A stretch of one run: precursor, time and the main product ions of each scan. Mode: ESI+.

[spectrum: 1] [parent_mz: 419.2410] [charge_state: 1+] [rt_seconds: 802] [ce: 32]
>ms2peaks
51.0244|9 100.9453|10 210.0034|11
359.1412|11 401.2284|23 419.2450|100
$$$$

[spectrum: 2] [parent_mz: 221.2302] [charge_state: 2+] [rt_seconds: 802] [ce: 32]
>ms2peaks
84.9596|40 90.9770|17 99.0803|24
118.9809|19 129.1391|27 144.9959|31
160.9890|25 161.0130|29 163.0057|100
175.0051|85 193.0169|15 203.1812|18
203.2226|15 206.9309|15
$$$$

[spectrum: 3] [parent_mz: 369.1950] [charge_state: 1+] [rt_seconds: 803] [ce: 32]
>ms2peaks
80.9485|7 95.0873|5 105.0634|5
161.1311|7 302.7932|6 369.1950|100
$$$$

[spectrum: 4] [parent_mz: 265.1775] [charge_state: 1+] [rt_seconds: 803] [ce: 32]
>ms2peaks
84.9601|6 96.9386|5 146.9749|5
190.8749|4 202.9879|9 208.8845|6
220.9539|5 220.9939|15 227.9550|10
232.9991|7 236.9582|4 237.9107|5
251.0096|6 265.1810|100
$$$$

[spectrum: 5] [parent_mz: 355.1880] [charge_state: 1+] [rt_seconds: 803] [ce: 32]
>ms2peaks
80.9471|2 84.9600|2 285.1422|4
341.2356|2 355.1859|100
$$$$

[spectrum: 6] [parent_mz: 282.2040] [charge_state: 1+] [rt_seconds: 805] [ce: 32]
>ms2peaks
84.9603|11 109.8563|4 121.9324|5
250.1785|100 253.8780|5
$$$$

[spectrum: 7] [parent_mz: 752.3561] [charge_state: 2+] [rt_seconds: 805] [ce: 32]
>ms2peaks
137.0926|17 439.9135|55 598.8942|100
599.8861|35 782.7941|18 930.1610|22
$$$$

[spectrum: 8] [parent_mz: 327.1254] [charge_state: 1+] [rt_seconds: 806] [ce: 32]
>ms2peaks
80.9479|11 95.0854|4 98.9843|100
135.1166|6 174.9922|22 250.9996|4
313.2035|5
$$$$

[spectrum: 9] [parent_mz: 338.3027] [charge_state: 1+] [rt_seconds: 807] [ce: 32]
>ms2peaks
67.9356|5 80.9477|7 91.9663|5
112.9884|6 202.8744|14 203.8740|7
218.8704|13 219.8704|17 220.8822|12
291.9665|6 304.9420|12 310.9372|13
322.9532|12 338.3076|100
$$$$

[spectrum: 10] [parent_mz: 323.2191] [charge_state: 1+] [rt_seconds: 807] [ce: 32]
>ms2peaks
72.9372|29 84.9375|19 190.8720|47
191.8774|15 202.8743|13 206.8695|20
208.8834|100 218.8681|55 220.8844|26
224.8787|22 277.0981|20 290.9202|13
291.2100|13 308.9363|84
$$$$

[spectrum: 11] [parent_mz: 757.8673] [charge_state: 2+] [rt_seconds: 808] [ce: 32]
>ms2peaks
238.8803|15 331.8087|17 372.7209|15
397.9009|15 437.9218|18 439.9172|50
584.9045|18 594.8919|20 596.9021|32
598.8910|100 599.8832|20 612.8896|35
757.8591|53 916.8310|46
$$$$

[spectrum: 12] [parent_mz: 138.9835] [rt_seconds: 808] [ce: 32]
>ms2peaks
58.7509|93 85.1265|99 114.1255|100
132.5783|95
$$$$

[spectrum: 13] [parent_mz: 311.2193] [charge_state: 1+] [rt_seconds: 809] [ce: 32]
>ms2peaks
80.9480|1 84.9599|1 218.8688|1
225.0426|1 296.9160|1 311.2195|100
$$$$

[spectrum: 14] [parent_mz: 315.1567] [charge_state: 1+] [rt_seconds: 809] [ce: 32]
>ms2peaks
59.0145|4 80.9481|4 84.9597|7
206.8702|4 217.1212|4 255.1277|5
301.0584|11 301.1208|4 315.1525|100
$$$$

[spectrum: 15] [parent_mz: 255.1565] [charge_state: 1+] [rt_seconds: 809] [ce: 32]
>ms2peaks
80.9475|13 84.9598|100 139.0725|12
164.9894|21 190.9694|14 194.9985|28
196.9197|14 196.9572|13 208.9796|42
213.0110|53 222.9946|58 226.9854|33
240.9382|14 241.0045|46
$$$$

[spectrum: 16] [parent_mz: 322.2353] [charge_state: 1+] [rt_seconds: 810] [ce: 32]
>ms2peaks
72.9374|7 80.9477|5 84.9377|4
84.9600|3 190.8742|13 206.8682|6
208.8843|20 218.8652|13 220.8852|5
224.8791|4 290.1355|4 290.2090|100
308.9365|17 322.2374|100
$$$$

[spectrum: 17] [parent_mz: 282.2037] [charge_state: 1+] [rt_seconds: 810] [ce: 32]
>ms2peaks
84.9596|8 95.0865|5 134.0973|6
250.1781|100 253.8821|6
$$$$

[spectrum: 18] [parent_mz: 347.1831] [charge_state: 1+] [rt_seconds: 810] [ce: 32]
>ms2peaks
80.9472|57 126.0808|45 196.1545|49
233.0656|100 291.1158|70 333.8444|83
$$$$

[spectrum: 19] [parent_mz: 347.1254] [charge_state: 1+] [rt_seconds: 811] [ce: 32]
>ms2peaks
80.9476|62 188.9184|63 206.9253|73
233.0666|100 273.1086|74 291.1191|66
$$$$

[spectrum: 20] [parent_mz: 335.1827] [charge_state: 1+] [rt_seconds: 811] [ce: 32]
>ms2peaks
84.9597|7 121.0637|8 121.1019|8
131.0867|9 133.1003|9 149.0959|16
193.0842|13 205.1230|8 216.8766|8
281.1894|13 299.2017|43 303.1362|9
305.7481|8 317.2175|100
$$$$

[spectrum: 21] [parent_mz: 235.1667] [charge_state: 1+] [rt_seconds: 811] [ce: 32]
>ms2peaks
80.9481|6 84.9594|9 104.9481|5
106.9637|10 140.8956|7 158.9060|7
163.0276|8 179.1078|9 188.9163|6
189.0437|11 206.9268|15 207.0530|12
224.9386|5 235.1705|100
$$$$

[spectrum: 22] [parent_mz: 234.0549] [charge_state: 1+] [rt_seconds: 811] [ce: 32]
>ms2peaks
55.9346|19 72.9373|28 84.9593|31
90.9476|29 102.9479|21 128.9649|19
142.9790|21 145.0491|96 156.0409|30
158.9741|18 173.0491|19 174.0527|77
202.0482|100 220.0334|37
$$$$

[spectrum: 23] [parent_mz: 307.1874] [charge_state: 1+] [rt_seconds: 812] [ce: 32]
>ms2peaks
80.9475|26 84.9596|27 173.0486|9
202.8733|26 204.8728|14 218.8665|12
220.8796|24 221.8818|11 222.8822|15
247.1221|25 278.8488|16 307.1855|100
$$$$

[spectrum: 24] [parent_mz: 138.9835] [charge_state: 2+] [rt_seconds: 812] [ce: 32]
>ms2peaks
53.3706|84 56.4570|97 106.4059|95
107.0858|100 207.6265|92
$$$$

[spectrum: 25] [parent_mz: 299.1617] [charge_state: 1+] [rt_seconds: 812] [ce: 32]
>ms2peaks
299.0380|1 299.1617|100 299.3181|1
$$$$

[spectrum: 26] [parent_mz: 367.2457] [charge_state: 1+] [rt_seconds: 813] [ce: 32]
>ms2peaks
80.9479|8 81.9269|3 144.9967|5
202.7877|4 247.0755|4 335.1595|19
353.1808|9 367.2488|100
$$$$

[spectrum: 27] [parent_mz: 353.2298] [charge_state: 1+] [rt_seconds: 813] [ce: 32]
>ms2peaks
80.9480|2 181.0834|3 266.9863|2
321.2061|2 335.1922|2 353.2323|100
$$$$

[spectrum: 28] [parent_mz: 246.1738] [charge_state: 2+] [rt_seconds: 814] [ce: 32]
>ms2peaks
157.0853|7 165.9003|6 168.9260|8
183.9123|100 185.9274|12 199.9433|36
201.0158|6 201.9229|25 203.9385|13
213.9591|33 217.9540|49 219.0272|11
231.9676|22 233.0439|13
$$$$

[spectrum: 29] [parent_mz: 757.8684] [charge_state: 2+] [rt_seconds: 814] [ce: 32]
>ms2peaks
303.8091|16 374.7240|14 435.9247|18
439.9166|50 453.9279|14 594.9037|17
596.8962|45 598.8907|100 599.8893|29
612.8895|25 753.8552|15 757.8610|57
916.8344|28 917.8247|17
$$$$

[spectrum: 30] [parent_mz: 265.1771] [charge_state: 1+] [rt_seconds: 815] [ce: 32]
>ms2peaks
84.9598|84 146.9747|59 176.9009|43
190.9845|49 202.9845|84 206.8716|47
208.8838|41 220.9953|100 227.9523|77
232.9963|42 234.9577|40 236.9526|33
237.9090|35 251.0053|60
$$$$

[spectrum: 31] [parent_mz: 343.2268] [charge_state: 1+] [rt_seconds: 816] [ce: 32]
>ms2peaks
71.0173|7 80.9476|13 84.9598|10
100.9192|7 107.9309|7 139.8791|7
224.1515|9 240.2326|100 248.9700|7
294.9575|9 311.1544|21 312.9725|8
325.2236|13
$$$$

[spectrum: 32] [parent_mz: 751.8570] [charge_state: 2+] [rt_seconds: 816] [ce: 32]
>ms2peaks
134.9452|32 139.8740|27 217.1854|26
250.9040|28 439.9169|100 598.8898|90
599.8976|68 1298.0723|29
$$$$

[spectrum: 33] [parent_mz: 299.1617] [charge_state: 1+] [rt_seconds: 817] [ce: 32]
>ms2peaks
80.9484|15 84.9595|28 145.1012|100
197.8909|19 216.8792|20 252.8985|17
253.8471|34 254.8508|17 255.8618|38
281.0559|21 283.0437|22 285.0295|38
285.8600|21 286.0463|19
$$$$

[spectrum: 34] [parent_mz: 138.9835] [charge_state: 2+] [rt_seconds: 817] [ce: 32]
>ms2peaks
50.6247|86 89.1877|100
$$$$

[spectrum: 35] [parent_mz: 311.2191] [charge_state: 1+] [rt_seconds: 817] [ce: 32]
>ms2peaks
73.9966|1 80.9481|1 82.9459|1
84.9598|3 96.9371|1 159.1288|1
176.9834|1 204.2563|1 206.8703|1
218.8656|1 225.0401|1 284.8819|2
296.9176|1 311.2196|100
$$$$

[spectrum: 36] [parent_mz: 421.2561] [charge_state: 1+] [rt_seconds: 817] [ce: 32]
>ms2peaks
80.9479|41 148.8398|49 273.2309|38
403.2430|100
$$$$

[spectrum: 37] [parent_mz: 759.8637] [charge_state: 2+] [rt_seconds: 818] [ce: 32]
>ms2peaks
291.8094|10 397.9082|8 405.8769|15
423.9021|8 439.9177|47 453.9251|11
584.9111|16 596.8936|16 597.8975|7
598.8926|100 599.9008|29 755.8816|8
757.8588|23 920.8148|10
$$$$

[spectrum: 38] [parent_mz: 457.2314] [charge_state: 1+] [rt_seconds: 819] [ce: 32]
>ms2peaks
70.9719|5 80.9481|10 171.8798|5
290.9326|6 457.2302|100
$$$$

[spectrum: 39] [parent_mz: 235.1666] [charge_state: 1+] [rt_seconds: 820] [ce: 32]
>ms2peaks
57.0702|48 84.9594|96 100.9906|27
106.9639|56 140.8949|67 145.0171|36
158.9059|33 163.0289|31 179.1075|37
188.9157|42 189.0439|69 203.0499|31
206.9268|100 207.0538|61
$$$$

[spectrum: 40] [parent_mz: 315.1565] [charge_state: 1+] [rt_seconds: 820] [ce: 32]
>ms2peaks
72.9289|4 80.9481|7 84.9593|6
259.0948|4 268.8687|5 296.3021|5
297.2996|13 301.0596|12 315.1548|100
$$$$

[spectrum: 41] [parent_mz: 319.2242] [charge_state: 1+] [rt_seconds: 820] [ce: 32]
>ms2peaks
67.9352|6 84.9378|7 84.9596|6
102.9486|5 201.8671|9 202.8732|32
203.8802|7 218.8685|38 219.8752|9
220.8840|50 221.8847|5 234.8996|7
304.9384|15 319.2254|100
$$$$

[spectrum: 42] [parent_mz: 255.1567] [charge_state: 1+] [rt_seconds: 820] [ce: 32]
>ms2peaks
80.9481|11 84.9598|100 139.0722|14
146.9793|11 164.9889|22 190.9690|15
194.9994|32 196.9578|15 208.9790|40
213.0104|48 222.9939|63 226.9849|32
240.9404|13 241.0062|45
$$$$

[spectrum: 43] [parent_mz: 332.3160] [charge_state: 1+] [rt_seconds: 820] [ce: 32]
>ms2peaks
71.0854|5 74.0600|8 80.9482|7
88.0760|10 119.0856|9 122.0818|17
163.9066|5 218.8681|12 220.8848|7
270.2798|8 332.3195|100
$$$$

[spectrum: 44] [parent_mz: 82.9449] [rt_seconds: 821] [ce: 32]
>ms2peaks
55.0546|100 56.0499|68 82.9451|21
$$$$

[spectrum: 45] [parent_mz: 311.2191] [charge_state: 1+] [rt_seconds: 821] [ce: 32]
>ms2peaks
80.9481|2 84.9594|2 185.0422|10
186.0491|4 208.8835|2 218.8666|1
265.0137|1 282.8391|1 284.8803|2
294.0528|36 295.0580|2 296.9146|2
311.2196|100
$$$$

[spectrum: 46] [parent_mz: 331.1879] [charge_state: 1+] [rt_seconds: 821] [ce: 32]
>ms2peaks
80.9481|4 84.9601|6 98.9842|28
174.9936|3 176.9857|4 229.0833|5
317.1248|6 331.1922|100
$$$$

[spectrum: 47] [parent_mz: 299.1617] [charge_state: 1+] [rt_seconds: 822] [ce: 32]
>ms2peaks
84.9596|9 104.1239|4 239.0930|4
252.8963|4 253.8544|5 254.8503|4
255.8628|9 270.8182|7 283.0447|7
285.0285|6 285.8569|7 299.1601|100
$$$$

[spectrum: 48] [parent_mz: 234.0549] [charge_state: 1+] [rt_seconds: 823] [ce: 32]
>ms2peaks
55.9348|26 71.9295|17 72.9375|25
84.9598|41 90.9478|34 100.9914|19
128.9630|21 142.9793|22 145.0495|100
156.0426|26 173.0506|22 174.0514|83
202.0488|91 220.0281|34
$$$$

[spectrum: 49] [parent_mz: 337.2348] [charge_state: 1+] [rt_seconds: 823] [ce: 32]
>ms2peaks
190.8737|19 201.8675|22 202.8733|54
203.8780|15 208.8851|31 218.8685|100
219.8723|27 220.8833|59 230.8683|17
258.8653|25 290.9625|38 308.8969|22
308.9718|40 322.9268|20
$$$$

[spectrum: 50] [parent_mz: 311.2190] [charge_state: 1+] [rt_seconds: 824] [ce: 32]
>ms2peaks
80.9476|2 82.9447|1 84.9595|3
96.9389|1 146.9765|1 206.8651|1
208.8830|1 218.8718|2 266.8750|1
282.8437|1 294.0527|1 296.9156|2
297.8704|1 311.2196|100
$$$$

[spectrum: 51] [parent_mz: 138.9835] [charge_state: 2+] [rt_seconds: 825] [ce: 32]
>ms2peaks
177.4716|91 217.8872|94 226.8201|100
$$$$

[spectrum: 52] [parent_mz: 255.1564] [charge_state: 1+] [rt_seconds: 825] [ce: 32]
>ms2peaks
84.9598|100 139.0733|12 146.9788|12
164.9889|27 190.9686|14 194.9998|23
196.9564|16 208.9795|41 213.0100|53
222.9943|53 226.9840|29 240.9388|12
241.0051|43 255.1571|28
$$$$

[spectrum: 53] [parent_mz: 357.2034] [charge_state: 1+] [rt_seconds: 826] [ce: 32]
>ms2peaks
80.9479|8 118.1260|4 143.8477|5
202.8749|9 218.8690|6 220.8835|8
290.9618|7 296.9537|10 303.7976|5
308.9721|7 357.2049|100
$$$$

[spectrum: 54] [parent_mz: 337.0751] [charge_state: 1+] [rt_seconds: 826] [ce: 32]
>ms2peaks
127.0367|100 129.0525|37 202.8736|24
208.8841|12 218.8683|57 220.8857|33
290.9637|15 308.8999|13 308.9717|16
$$$$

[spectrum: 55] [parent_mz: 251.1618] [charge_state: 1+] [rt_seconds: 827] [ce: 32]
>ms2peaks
80.9483|26 84.9591|21 98.9846|100
99.0809|26 143.0015|22 149.0233|20
161.0113|58 173.0112|90 188.9708|19
191.0234|19 206.9818|27 219.0167|33
219.0577|19 236.9917|20
$$$$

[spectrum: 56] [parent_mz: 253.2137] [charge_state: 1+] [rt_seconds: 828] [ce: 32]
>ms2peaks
84.9597|2 98.9845|2 123.0449|1
141.0548|2 163.0063|1 165.0552|1
175.0066|1 179.1057|1 197.1176|5
221.1157|1 224.9344|1 235.1326|1
238.9441|1 253.2146|100
$$$$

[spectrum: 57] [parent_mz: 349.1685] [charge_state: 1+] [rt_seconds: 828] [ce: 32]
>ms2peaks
84.9598|100 102.9701|6 279.0911|5
317.1420|37 335.1529|87
$$$$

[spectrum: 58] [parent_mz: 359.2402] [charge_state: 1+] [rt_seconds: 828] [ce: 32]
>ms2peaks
82.9453|3 84.9940|2 299.1890|2
359.2410|100
$$$$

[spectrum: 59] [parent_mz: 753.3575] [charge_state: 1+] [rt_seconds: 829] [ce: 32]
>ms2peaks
52.8676|40 59.3831|39 65.5881|48
185.6000|46 439.9216|100 598.8803|65
$$$$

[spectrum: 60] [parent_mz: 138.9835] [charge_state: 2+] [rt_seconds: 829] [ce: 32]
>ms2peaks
50.2759|80 72.6131|85 92.2652|90
156.7434|86 258.4797|89 268.0544|100
$$$$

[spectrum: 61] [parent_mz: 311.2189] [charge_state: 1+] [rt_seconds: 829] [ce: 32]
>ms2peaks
57.0701|1 80.9476|3 82.9454|1
84.9598|3 139.1176|1 146.9744|1
208.8844|2 225.0422|1 284.8823|1
296.9161|3 311.2223|100
$$$$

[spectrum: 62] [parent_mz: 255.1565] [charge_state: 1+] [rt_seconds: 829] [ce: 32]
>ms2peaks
80.9480|12 84.9598|100 139.0732|16
164.9887|27 182.9999|12 190.9693|17
195.0001|30 196.9573|16 208.9789|47
213.0104|52 222.9946|61 226.9822|29
240.9391|14 241.0050|47
$$$$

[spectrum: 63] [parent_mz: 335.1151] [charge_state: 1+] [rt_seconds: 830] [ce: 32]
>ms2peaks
84.9603|27 91.0547|23 249.0061|24
251.0578|37 289.1113|100 303.1090|38
303.2270|28 305.1006|22 317.2129|78
$$$$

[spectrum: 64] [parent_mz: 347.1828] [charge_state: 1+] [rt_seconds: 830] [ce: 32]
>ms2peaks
80.9482|11 84.9601|17 188.9188|12
199.8844|8 233.0688|19 333.1330|18
347.1834|100
$$$$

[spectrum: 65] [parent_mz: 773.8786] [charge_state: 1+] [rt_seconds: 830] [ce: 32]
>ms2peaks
66.9645|47 140.9427|50 191.1962|45
302.7903|57 439.9145|89 562.4644|59
585.8860|59 598.8911|100
$$$$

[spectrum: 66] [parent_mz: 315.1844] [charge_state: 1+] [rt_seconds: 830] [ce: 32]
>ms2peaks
84.9594|34 283.0512|18 297.1803|22
301.0585|60 315.1836|100
$$$$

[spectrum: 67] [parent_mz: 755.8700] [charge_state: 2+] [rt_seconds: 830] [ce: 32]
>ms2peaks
122.3908|65 148.5253|62 182.3051|63
409.1765|79 439.9128|99 598.8822|89
755.8796|100
$$$$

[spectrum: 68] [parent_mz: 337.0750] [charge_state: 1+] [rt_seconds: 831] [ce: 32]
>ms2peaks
84.9597|2 190.8733|2 201.8630|1
202.8727|5 208.8833|3 218.8687|9
220.8834|6 258.8614|2 290.9597|3
305.1443|1 308.8983|3 308.9708|3
322.9192|2 337.0746|100
$$$$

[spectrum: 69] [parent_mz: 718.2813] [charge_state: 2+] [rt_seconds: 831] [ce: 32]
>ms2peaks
127.0395|20 142.0266|21 144.0666|28
162.0768|87 243.0282|26 268.0569|45
286.0678|100 447.1396|34 487.6118|34
509.1326|37 528.0906|32 571.1326|31
689.1546|20 732.2050|25
$$$$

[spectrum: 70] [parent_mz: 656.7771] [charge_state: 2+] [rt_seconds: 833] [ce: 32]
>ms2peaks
109.0291|14 124.0161|21 142.0266|22
144.0661|14 162.0763|80 208.0368|13
225.0171|12 243.0265|27 268.0577|32
286.0682|100 404.0957|16 447.1377|88
448.1261|49 865.4285|13
$$$$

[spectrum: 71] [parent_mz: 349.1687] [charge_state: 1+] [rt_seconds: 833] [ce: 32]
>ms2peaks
84.9594|6 272.9789|5 317.1415|22
335.1530|100
$$$$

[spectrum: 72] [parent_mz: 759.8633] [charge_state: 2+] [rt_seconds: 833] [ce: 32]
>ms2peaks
397.9039|6 405.8757|12 435.9213|9
439.9156|37 440.9169|8 453.9249|10
584.9003|9 596.8944|7 598.8920|100
599.8925|34 600.8920|12 757.8650|23
759.8586|6 920.8275|10
$$$$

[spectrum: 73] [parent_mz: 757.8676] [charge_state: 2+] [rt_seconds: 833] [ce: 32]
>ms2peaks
405.8734|18 435.9208|15 437.9155|12
439.9167|32 584.9069|15 594.9039|23
596.8970|34 598.8920|100 599.8927|31
612.8967|20 755.8610|13 757.8706|44
916.8539|34 917.8221|13
$$$$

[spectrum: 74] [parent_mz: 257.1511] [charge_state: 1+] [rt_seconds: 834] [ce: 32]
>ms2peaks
80.9480|50 82.9444|19 84.9604|67
102.9697|19 180.9615|19 187.9360|18
196.9579|24 197.0118|22 197.9567|29
200.9239|26 210.9439|33 216.9134|18
224.9150|21 242.9330|100
$$$$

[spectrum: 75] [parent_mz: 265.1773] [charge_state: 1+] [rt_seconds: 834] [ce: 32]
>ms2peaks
84.9594|64 96.9376|30 146.9744|45
190.9850|36 202.9866|45 206.8656|28
208.8856|42 220.9521|27 220.9930|100
224.8768|27 227.9522|94 232.9297|24
232.9963|50 251.0062|49
$$$$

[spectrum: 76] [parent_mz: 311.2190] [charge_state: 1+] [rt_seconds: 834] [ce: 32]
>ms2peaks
80.9478|1 84.9595|3 96.9373|1
107.0502|1 134.9676|1 208.8856|2
218.8677|1 225.0442|2 241.0326|1
250.8480|1 284.8787|1 293.2098|4
296.9185|2 311.2196|100
$$$$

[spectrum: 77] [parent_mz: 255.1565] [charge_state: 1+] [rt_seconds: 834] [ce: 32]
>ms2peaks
80.9480|13 84.9598|100 139.0729|11
164.9890|20 168.9260|10 190.9685|14
194.9999|29 196.9573|19 208.9779|36
213.0109|53 222.9942|55 226.9843|27
240.9385|14 241.0046|39
$$$$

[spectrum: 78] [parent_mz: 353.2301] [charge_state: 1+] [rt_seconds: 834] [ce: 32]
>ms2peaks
73.0654|5 80.9481|7 222.8799|3
275.1165|4 306.9423|4 343.7381|3
353.2331|100
$$$$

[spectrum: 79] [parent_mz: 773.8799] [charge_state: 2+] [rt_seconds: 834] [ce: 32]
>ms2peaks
405.8719|11 435.9151|11 439.9200|35
584.9171|20 594.8917|9 596.8920|22
598.8914|100 599.8887|33 612.9027|20
757.8665|33 758.8639|11 771.8647|15
916.8367|36 917.8342|18
$$$$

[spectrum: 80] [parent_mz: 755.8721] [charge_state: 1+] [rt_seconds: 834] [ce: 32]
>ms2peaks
65.3914|63 95.9060|76 215.2160|71
439.9110|100
$$$$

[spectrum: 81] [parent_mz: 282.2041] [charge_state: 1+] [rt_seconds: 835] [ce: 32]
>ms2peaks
50.9867|5 56.0497|4 80.9480|6
81.0706|6 84.9597|10 162.8772|5
250.1782|100
$$$$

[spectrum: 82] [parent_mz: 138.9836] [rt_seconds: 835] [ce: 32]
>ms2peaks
62.0859|74 63.0917|64 74.0365|69
74.9314|100 83.0640|74 112.9220|77
120.9779|70 122.8314|70 124.0942|74
$$$$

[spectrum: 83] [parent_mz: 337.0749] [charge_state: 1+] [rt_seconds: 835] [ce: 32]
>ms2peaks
139.0726|2 190.8728|2 202.8722|5
208.8846|4 216.8866|1 218.8689|11
219.8725|2 220.8845|7 258.8633|3
290.9602|5 308.8976|3 308.9796|5
322.9086|2 337.0752|100
$$$$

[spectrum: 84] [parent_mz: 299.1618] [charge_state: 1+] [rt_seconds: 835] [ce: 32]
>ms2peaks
80.9480|10 84.9596|9 253.8492|7
254.8566|12 255.8628|16 270.8173|12
285.0298|14 285.8544|8 299.1660|100
$$$$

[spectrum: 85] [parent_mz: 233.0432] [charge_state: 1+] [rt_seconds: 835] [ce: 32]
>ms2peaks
56.9650|6 84.9597|21 99.0807|11
100.9916|8 155.0382|27 173.0487|83
183.0341|6 187.0018|6 189.0158|9
191.0590|15 201.0450|100 205.0105|13
219.0270|23 219.0602|7
$$$$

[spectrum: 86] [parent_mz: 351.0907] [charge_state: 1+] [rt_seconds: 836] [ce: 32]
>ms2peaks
84.9599|15 201.8661|9 202.8731|44
203.8795|8 218.8684|43 219.8731|10
220.8818|43 258.8645|11 274.9796|14
304.9403|48 322.9569|65 336.9393|7
337.1328|30 351.0906|100
$$$$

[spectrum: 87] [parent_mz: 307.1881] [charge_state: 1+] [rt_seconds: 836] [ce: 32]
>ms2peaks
73.0649|37 80.9480|76 84.9606|56
96.9380|35 202.8744|88 220.8807|100
222.8835|54 278.8511|78
$$$$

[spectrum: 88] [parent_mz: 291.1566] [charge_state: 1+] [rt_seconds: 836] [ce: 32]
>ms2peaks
80.0305|10 84.9381|12 84.9600|14
176.0806|17 202.8734|14 208.8836|27
218.8675|92 219.8745|18 220.8848|40
249.1844|100 259.1171|23 262.8278|11
263.8268|14 276.9453|30
$$$$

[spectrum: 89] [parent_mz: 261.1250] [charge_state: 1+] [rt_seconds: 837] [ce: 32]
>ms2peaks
84.9597|2 130.9989|1 135.0134|4
153.0242|1 169.9262|1 186.9300|1
201.0437|2 204.9408|1 205.0835|1
214.8740|1 214.9201|1 214.9632|1
247.0487|1 261.1289|100
$$$$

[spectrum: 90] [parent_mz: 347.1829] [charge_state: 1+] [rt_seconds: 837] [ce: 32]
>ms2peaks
80.9484|5 82.9445|5 206.9261|4
233.0691|9 347.1828|100
$$$$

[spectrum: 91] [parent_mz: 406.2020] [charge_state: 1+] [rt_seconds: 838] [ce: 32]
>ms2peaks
52.0108|32 62.9425|27 80.9476|47
254.8148|31 346.1116|41 406.2044|100
$$$$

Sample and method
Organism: Homo sapiens
MS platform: Thermo Q Exactive HF-X Orbitrap
Preparation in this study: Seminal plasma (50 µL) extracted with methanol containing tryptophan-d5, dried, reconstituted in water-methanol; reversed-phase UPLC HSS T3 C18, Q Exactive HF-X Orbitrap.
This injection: clinical group: normal semen quality; birth outcome: Not-live birth; material: seminal plasma; seminal quality: NSQ
Dataset: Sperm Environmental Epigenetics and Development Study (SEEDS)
